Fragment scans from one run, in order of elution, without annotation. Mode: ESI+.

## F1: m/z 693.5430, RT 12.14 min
245.1825 ... 4%
447.4094 ... 5%
448.3798 ... 11%
449.4518 ... 8%
560.4248 ... 4%
561.5029 ... 24%
562.4985 ... 19%
578.6709 ... 13%
579.6105 ... 54%
580.5040 ... 100%
665.5750 ... 5%
674.5961 ... 14%
675.5543 ... 40%
693.5451 ... 69%

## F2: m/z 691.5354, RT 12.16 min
245.1514 ... 14%
358.2811 ... 10%
447.3804 ... 9%
560.4727 ... 14%
578.4792 ... 100%
673.6119 ... 5%

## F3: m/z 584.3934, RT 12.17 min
135.0654 ... 6%
343.2540 ... 12%
367.3551 ... 5%
393.2550 ... 29%
411.2357 ... 42%
417.3148 ... 9%
431.3052 ... 7%
433.3232 ... 6%
435.3059 ... 5%
443.3216 ... 11%
461.3039 ... 34%
479.3438 ... 28%
481.3187 ... 12%
498.5084 ... 11%
499.3508 ... 73%
516.3544 ... 6%
523.3363 ... 7%
549.4034 ... 15%
565.5155 ... 17%
566.5217 ... 46%
567.4041 ... 100%

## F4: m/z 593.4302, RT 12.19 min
467.2953 ... 5%
534.7644 ... 12%
535.4031 ... 100%
575.4125 ... 12%

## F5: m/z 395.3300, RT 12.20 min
95.0849 ... 3%
109.1007 ... 3%
111.1163 ... 2%
123.1164 ... 2%
133.1008 ... 4%
145.1008 ... 6%
147.1165 ... 6%
159.1163 ... 7%
161.1319 ... 2%
173.1320 ... 3%
199.1475 ... 3%
213.1633 ... 3%
251.1789 ... 3%
255.2099 ... 2%
269.1892 ... 3%
269.2254 ... 4%
293.2257 ... 6%
307.2408 ... 3%
311.2360 ... 10%
325.2519 ... 2%
377.3192 ... 17%
395.3339 ... 100%

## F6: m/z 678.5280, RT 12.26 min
371.3285 ... 8%
372.3866 ... 5%
462.4399 ... 4%
561.5193 ... 9%
564.4551 ... 7%
565.5197 ... 19%
578.4726 ... 15%
579.4857 ... 48%
620.4764 ... 4%
642.5607 ... 10%
646.4110 ... 6%
650.5153 ... 6%
659.5951 ... 17%
660.5408 ... 100%
661.4855 ... 37%

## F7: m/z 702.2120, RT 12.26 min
120.0810 ... 5%
128.0384 ... 5%
164.0926 ... 34%
166.0719 ... 25%
184.0724 ... 6%
227.1755 ... 10%
355.2976 ... 7%
384.3254 ... 100%
401.3514 ... 38%
489.6920 ... 4%
598.3060 ... 5%
684.5000 ... 10%

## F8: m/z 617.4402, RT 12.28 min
144.9724 ... 13%
177.0025 ... 100%
251.0066 ... 5%
599.5285 ... 17%

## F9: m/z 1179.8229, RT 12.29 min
652.5264 ... 4%
740.6254 ... 5%
767.4117 ... 5%
875.7963 ... 6%
899.7750 ... 5%
901.0969 ... 5%
976.7411 ... 6%
1023.6686 ... 7%
1032.7919 ... 5%
1066.7972 ... 6%
1103.7019 ... 5%
1107.7512 ... 7%
1111.8378 ... 6%
1121.8679 ... 11%
1134.0579 ... 8%
1135.9446 ... 18%
1143.8914 ... 13%
1147.9062 ... 4%
1153.2375 ... 5%
1161.8530 ... 100%
1162.7625 ... 11%
1170.9325 ... 8%

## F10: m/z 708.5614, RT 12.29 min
640.4167 ... 8%
650.5223 ... 6%
663.5453 ... 7%
672.6043 ... 13%
673.6430 ... 5%
689.8457 ... 11%
690.6337 ... 100%
691.5563 ... 19%

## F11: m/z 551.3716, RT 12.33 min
347.2448 ... 6%
359.2036 ... 4%
415.3482 ... 9%
425.2993 ... 8%
426.2869 ... 4%
427.2606 ... 12%
465.3141 ... 10%
481.3316 ... 6%
482.4068 ... 21%
483.3746 ... 100%
495.4051 ... 8%
515.5098 ... 5%
521.4185 ... 4%
532.4487 ... 5%
533.3851 ... 76%

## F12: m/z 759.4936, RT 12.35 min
257.1928 ... 25%
275.1989 ... 5%
349.2739 ... 14%
485.3121 ... 100%
553.3219 ... 21%
567.3742 ... 7%
623.5839 ... 4%
683.6740 ... 6%
701.6781 ... 12%
740.7542 ... 9%
741.6161 ... 25%

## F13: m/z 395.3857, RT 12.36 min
118.1049 ... 19%
145.1246 ... 5%
147.1631 ... 4%
159.1523 ... 5%
173.2020 ... 4%
199.1494 ... 4%
213.1769 ... 6%
227.1791 ... 6%
241.1719 ... 11%
247.1851 ... 5%
255.1806 ... 13%
269.1327 ... 12%
283.1472 ... 11%
297.2559 ... 11%
311.2614 ... 21%
325.2929 ... 10%
339.2601 ... 7%
377.3481 ... 100%
378.3369 ... 6%

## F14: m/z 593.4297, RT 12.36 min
525.4361 ... 6%
535.3672 ... 100%
557.4084 ... 6%
574.7677 ... 9%
575.5222 ... 47%

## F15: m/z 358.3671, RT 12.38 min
149.1229 ... 2%
221.0904 ... 1%
227.1076 ... 4%
235.0449 ... 7%
236.0576 ... 4%
237.1336 ... 3%
238.1379 ... 1%
273.0490 ... 1%
274.2177 ... 2%
287.1802 ... 1%
302.1700 ... 2%
303.1993 ... 1%
322.2896 ... 2%
330.0320 ... 3%
340.3098 ... 24%
341.1757 ... 7%
348.8515 ... 1%
358.3643 ... 100%

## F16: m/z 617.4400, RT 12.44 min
144.9886 ... 13%
177.0084 ... 100%
251.0584 ... 6%
543.5481 ... 4%
549.3752 ... 7%
599.5095 ... 37%

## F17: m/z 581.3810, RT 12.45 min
359.2903 ... 7%
377.2146 ... 11%
410.2992 ... 7%
411.2819 ... 18%
441.3068 ... 14%
457.3185 ... 5%
479.3582 ... 16%
495.3141 ... 9%
497.3619 ... 11%
513.3787 ... 65%
521.5367 ... 4%
523.4385 ... 10%
525.3626 ... 16%
535.4733 ... 7%
537.4408 ... 9%
545.4706 ... 15%
562.5256 ... 29%
563.4403 ... 100%
564.5163 ... 5%

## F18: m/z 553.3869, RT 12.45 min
95.0851 ... 23%
109.1011 ... 16%
123.1164 ... 18%
135.1163 ... 21%
217.0853 ... 15%
223.0961 ... 26%
225.0753 ... 52%
275.1267 ... 16%
277.1429 ... 16%
281.1377 ... 37%
293.1377 ... 42%
329.2100 ... 20%
341.2105 ... 26%
343.1896 ... 76%
349.2002 ... 16%
361.1995 ... 40%
417.2601 ... 18%
429.2616 ... 45%
485.3240 ... 30%
535.2805 ... 45%
535.3752 ... 15%
553.3800 ... 100%

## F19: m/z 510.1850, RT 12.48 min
237.0788 ... 100%
238.0795 ... 34%
239.0754 ... 78%

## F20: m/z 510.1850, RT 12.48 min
237.0468 ... 14%
238.0217 ... 5%
239.0428 ... 12%
460.2939 ... 6%
461.1280 ... 100%

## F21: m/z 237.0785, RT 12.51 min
123.1345 ... 8%
141.1384 ... 7%
149.1486 ... 10%
151.0090 ... 8%
163.1017 ... 12%
165.0175 ... 11%
175.1561 ... 7%
180.1619 ... 5%
191.1366 ... 7%
194.9628 ... 15%
218.0160 ... 8%
219.1448 ... 100%
223.0400 ... 6%

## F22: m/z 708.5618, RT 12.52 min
548.5361 ... 4%
640.4067 ... 9%
650.5372 ... 9%
663.6591 ... 4%
672.6401 ... 13%
673.6226 ... 6%
689.7795 ... 16%
690.6531 ... 100%
691.6241 ... 15%

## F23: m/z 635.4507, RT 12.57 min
499.3846 ... 6%
511.4234 ... 8%
549.3879 ... 5%
566.3580 ... 5%
567.3830 ... 29%
577.4927 ... 5%
599.5127 ... 9%
617.4339 ... 100%
618.4212 ... 13%

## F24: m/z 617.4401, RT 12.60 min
144.9732 ... 12%
177.0057 ... 100%
251.0326 ... 9%
543.5062 ... 4%
599.4673 ... 4%

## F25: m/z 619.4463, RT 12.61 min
145.0282 ... 7%
177.0543 ... 100%
178.0577 ... 60%
179.0596 ... 18%
619.4463 ... 54%

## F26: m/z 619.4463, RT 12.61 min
144.9569 ... 13%
146.0135 ... 7%
176.9959 ... 100%
177.9711 ... 62%
178.9668 ... 20%
251.0011 ... 17%
252.1082 ... 15%
253.0554 ... 5%
545.5236 ... 5%
601.3915 ... 29%

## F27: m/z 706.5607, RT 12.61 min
452.3893 ... 7%
669.5935 ... 6%
670.6739 ... 12%
671.6440 ... 9%
687.6918 ... 44%
688.6793 ... 100%
689.7250 ... 12%

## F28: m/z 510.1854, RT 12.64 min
237.0787 ... 100%
238.0793 ... 34%
239.0755 ... 78%

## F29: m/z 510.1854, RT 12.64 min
236.9695 ... 12%
237.9876 ... 5%
238.9927 ... 12%
460.2421 ... 6%
461.0879 ... 100%

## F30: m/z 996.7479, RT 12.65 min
718.5773 ... 5%
860.6020 ... 7%
880.7366 ... 4%
910.6536 ... 5%
916.0759 ... 5%
926.5416 ... 8%
927.7491 ... 5%
928.6318 ... 9%
938.7646 ... 5%
943.8389 ... 7%
952.8738 ... 7%
960.8133 ... 17%
961.9258 ... 8%
964.6344 ... 5%
977.9452 ... 25%
978.7751 ... 100%
979.7774 ... 29%

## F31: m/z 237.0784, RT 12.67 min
97.0718 ... 7%
121.0582 ... 15%
127.0498 ... 24%
139.1093 ... 10%
149.1230 ... 11%
154.9964 ... 15%
172.0343 ... 8%
177.0966 ... 21%
181.1650 ... 8%
182.9885 ... 20%
193.2312 ... 15%
201.0555 ... 11%
205.1660 ... 10%
218.2030 ... 20%
219.1523 ... 100%

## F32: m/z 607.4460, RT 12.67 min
95.0851 ... 4%
124.0059 ... 28%
334.2404 ... 86%
335.2436 ... 100%
352.2507 ... 71%
353.2543 ... 77%
357.2032 ... 4%
571.4565 ... 35%
589.4683 ... 27%

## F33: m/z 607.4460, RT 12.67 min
352.2874 ... 14%
353.2742 ... 9%
549.3925 ... 100%
571.5098 ... 5%
588.5499 ... 33%
589.5182 ... 81%

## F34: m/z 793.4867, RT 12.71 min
176.9625 ... 76%
311.0980 ... 23%
353.1406 ... 12%
599.5316 ... 8%
617.5172 ... 78%
659.4730 ... 6%
669.5922 ... 12%
677.5637 ... 5%
719.5547 ... 8%
725.4552 ... 7%
733.4903 ... 8%
735.7075 ... 5%
737.5822 ... 6%
757.6622 ... 13%
775.5969 ... 100%
776.5753 ... 5%

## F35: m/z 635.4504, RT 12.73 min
509.3671 ... 5%
511.3540 ... 7%
567.4473 ... 25%
579.3649 ... 5%
599.5291 ... 10%
617.4685 ... 100%
618.4983 ... 9%

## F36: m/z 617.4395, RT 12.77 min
144.9388 ... 11%
176.9797 ... 100%
251.0320 ... 8%
599.4869 ... 6%

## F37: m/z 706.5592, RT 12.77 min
427.3647 ... 6%
509.3478 ... 4%
669.6641 ... 6%
670.6149 ... 10%
687.6177 ... 63%
688.6251 ... 100%
689.6016 ... 7%

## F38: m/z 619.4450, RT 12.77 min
145.0280 ... 8%
177.0542 ... 100%
178.0576 ... 65%
179.0596 ... 19%
343.1895 ... 4%
619.4449 ... 39%

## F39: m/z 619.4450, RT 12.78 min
144.9789 ... 12%
145.9618 ... 7%
176.9937 ... 86%
177.9865 ... 52%
178.9958 ... 16%
251.0501 ... 11%
252.0401 ... 7%
343.1943 ... 4%
353.3049 ... 5%
493.4095 ... 7%
495.3492 ... 21%
545.5146 ... 6%
549.3959 ... 4%
551.3591 ... 24%
561.3892 ... 11%
563.3878 ... 8%
583.5700 ... 7%
600.7552 ... 10%
601.5412 ... 100%

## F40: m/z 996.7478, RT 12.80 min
718.1847 ... 5%
883.6743 ... 6%
884.5797 ... 4%
925.8203 ... 4%
928.5367 ... 13%
943.6902 ... 4%
960.6732 ... 22%
961.6725 ... 12%
964.6527 ... 11%
978.1603 ... 14%
978.7681 ... 100%
979.7957 ... 19%
996.7538 ... 52%

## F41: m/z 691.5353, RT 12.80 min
231.1255 ... 9%
245.1060 ... 5%
344.2621 ... 8%
461.4017 ... 11%
560.4575 ... 18%
574.5216 ... 5%
578.4637 ... 100%
592.4492 ... 35%
655.5791 ... 4%
663.6055 ... 5%
672.5895 ... 7%
673.5559 ... 32%

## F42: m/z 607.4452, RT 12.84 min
549.4270 ... 14%
550.3932 ... 100%
589.5980 ... 4%
590.5158 ... 28%

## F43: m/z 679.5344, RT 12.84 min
245.1238 ... 11%
358.2578 ... 9%
435.3404 ... 8%
548.4998 ... 12%
566.3996 ... 100%
661.5601 ... 14%

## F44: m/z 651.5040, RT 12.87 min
132.1015 ... 13%
157.1332 ... 18%
185.1279 ... 15%
203.1386 ... 23%
336.2886 ... 7%
354.3000 ... 5%
421.3780 ... 84%
449.3728 ... 100%
467.3830 ... 6%
520.4106 ... 4%

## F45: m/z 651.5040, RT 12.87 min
203.0972 ... 7%
316.2359 ... 7%
449.4026 ... 24%
520.4400 ... 14%
538.4224 ... 100%
633.5488 ... 9%

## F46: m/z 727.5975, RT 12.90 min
250.1349 ... 13%
252.1610 ... 6%
296.2061 ... 4%
372.3208 ... 31%
373.3357 ... 10%
374.4176 ... 4%
498.4348 ... 7%
578.5414 ... 8%
606.5308 ... 19%
628.5561 ... 13%
646.5518 ... 100%
678.5641 ... 20%
691.6047 ... 7%
708.5897 ... 20%
709.6212 ... 54%
710.5988 ... 9%

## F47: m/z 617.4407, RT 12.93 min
144.9800 ... 12%
177.0101 ... 100%
251.0513 ... 9%
493.3415 ... 4%
549.3429 ... 14%
581.5708 ... 4%
599.5225 ... 39%

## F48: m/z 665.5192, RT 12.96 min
217.1237 ... 9%
330.2584 ... 7%
449.4196 ... 9%
548.4950 ... 16%
565.8958 ... 9%
566.5205 ... 100%
637.4993 ... 4%
647.5886 ... 11%

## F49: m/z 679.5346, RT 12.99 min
245.1049 ... 14%
358.2665 ... 10%
435.3879 ... 8%
548.4871 ... 14%
566.4180 ... 100%
661.5560 ... 11%

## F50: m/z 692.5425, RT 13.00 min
462.4198 ... 4%
560.5298 ... 5%
561.4741 ... 8%
578.4697 ... 14%
579.4791 ... 38%
593.4884 ... 12%
656.6395 ... 7%
673.6587 ... 13%
674.6042 ... 100%
675.4318 ... 8%

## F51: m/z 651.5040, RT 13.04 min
203.1080 ... 7%
316.2296 ... 8%
449.3880 ... 26%
520.4860 ... 14%
538.4320 ... 100%
583.4623 ... 8%
623.4984 ... 4%
633.4939 ... 18%

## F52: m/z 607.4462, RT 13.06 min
334.2404 ... 13%
335.2435 ... 16%
352.2508 ... 9%
353.2554 ... 10%
376.1975 ... 4%
422.2043 ... 6%
432.2609 ... 8%
460.2560 ... 4%
478.2650 ... 5%
515.3149 ... 11%
516.3176 ... 100%
560.4064 ... 5%
561.4142 ... 8%
571.4554 ... 4%
589.4615 ... 8%

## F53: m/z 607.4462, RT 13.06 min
352.2285 ... 5%
353.2936 ... 5%
477.2458 ... 5%
478.2472 ... 13%
516.3375 ... 22%
534.2996 ... 11%
548.5881 ... 9%
549.4131 ... 100%
551.3606 ... 4%
560.4481 ... 5%
571.5031 ... 8%
572.3401 ... 11%
588.4798 ... 22%
589.4567 ... 80%
590.3597 ... 19%
607.4414 ... 23%

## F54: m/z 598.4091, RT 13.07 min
343.2664 ... 8%
393.2171 ... 19%
411.1647 ... 25%
417.3749 ... 7%
435.3646 ... 5%
443.3413 ... 9%
445.3719 ... 7%
461.2529 ... 20%
479.3266 ... 18%
495.3723 ... 9%
513.2693 ... 63%
537.4650 ... 5%
562.5833 ... 7%
563.4149 ... 9%
579.5538 ... 18%
580.5399 ... 100%
581.4102 ... 75%

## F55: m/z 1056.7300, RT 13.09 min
187.1434 ... 15%
201.1224 ... 14%
215.1388 ... 21%
279.1702 ... 13%
296.1957 ... 25%
365.2148 ... 12%
368.3510 ... 28%
383.2295 ... 14%
396.3456 ... 27%
447.2572 ... 12%
465.3675 ... 70%
526.3032 ... 12%
532.4493 ... 15%
550.4561 ... 58%
578.4543 ... 30%
597.3740 ... 12%
615.3854 ... 19%
625.3684 ... 39%
630.4443 ... 12%
643.3794 ... 61%
661.3849 ... 15%
1056.7394 ... 100%

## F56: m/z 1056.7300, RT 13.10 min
592.4768 ... 6%
643.3817 ... 39%
661.3971 ... 100%
891.7365 ... 5%
1038.7954 ... 28%

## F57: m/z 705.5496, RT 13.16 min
245.1691 ... 13%
358.3153 ... 8%
461.4093 ... 9%
574.4974 ... 14%
592.5074 ... 100%
677.5819 ... 4%
686.7213 ... 6%
687.6365 ... 22%

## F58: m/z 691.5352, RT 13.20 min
217.1189 ... 8%
330.2353 ... 7%
385.3622 ... 17%
475.3997 ... 10%
574.4720 ... 14%
578.4448 ... 13%
592.4597 ... 100%
663.5332 ... 4%
672.6525 ... 6%
673.6013 ... 20%

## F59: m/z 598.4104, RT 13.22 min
250.2496 ... 6%
284.2953 ... 5%
332.1924 ... 100%
343.2310 ... 5%
393.3221 ... 8%
411.3077 ... 14%
417.3005 ... 4%
443.3493 ... 4%
461.3096 ... 9%
479.3039 ... 8%
485.2140 ... 5%
513.3211 ... 20%
516.4813 ... 42%
553.4384 ... 7%
562.5112 ... 7%
563.4354 ... 5%
579.6815 ... 25%
580.5341 ... 93%
581.4412 ... 55%

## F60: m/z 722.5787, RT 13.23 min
336.1344 ... 5%
620.2183 ... 5%
654.4140 ... 9%
686.6123 ... 11%
687.5654 ... 4%
703.6484 ... 29%
704.6111 ... 100%
705.5751 ... 19%

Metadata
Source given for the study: soil microbial community
Mass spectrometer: LTQ Orbitrap Velos Pro
Study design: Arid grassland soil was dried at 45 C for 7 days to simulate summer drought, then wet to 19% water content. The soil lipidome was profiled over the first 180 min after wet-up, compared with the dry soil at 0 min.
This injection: material: arid grassland soil; time: 10 min after wet-up; method: LC-MS/MS positive mode, reversed-phase lipidomics; treatment: rewetting with water to 19% gravimetric water
Project: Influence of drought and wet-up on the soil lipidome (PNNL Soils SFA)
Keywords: soil lipidomics, drought, wet-up
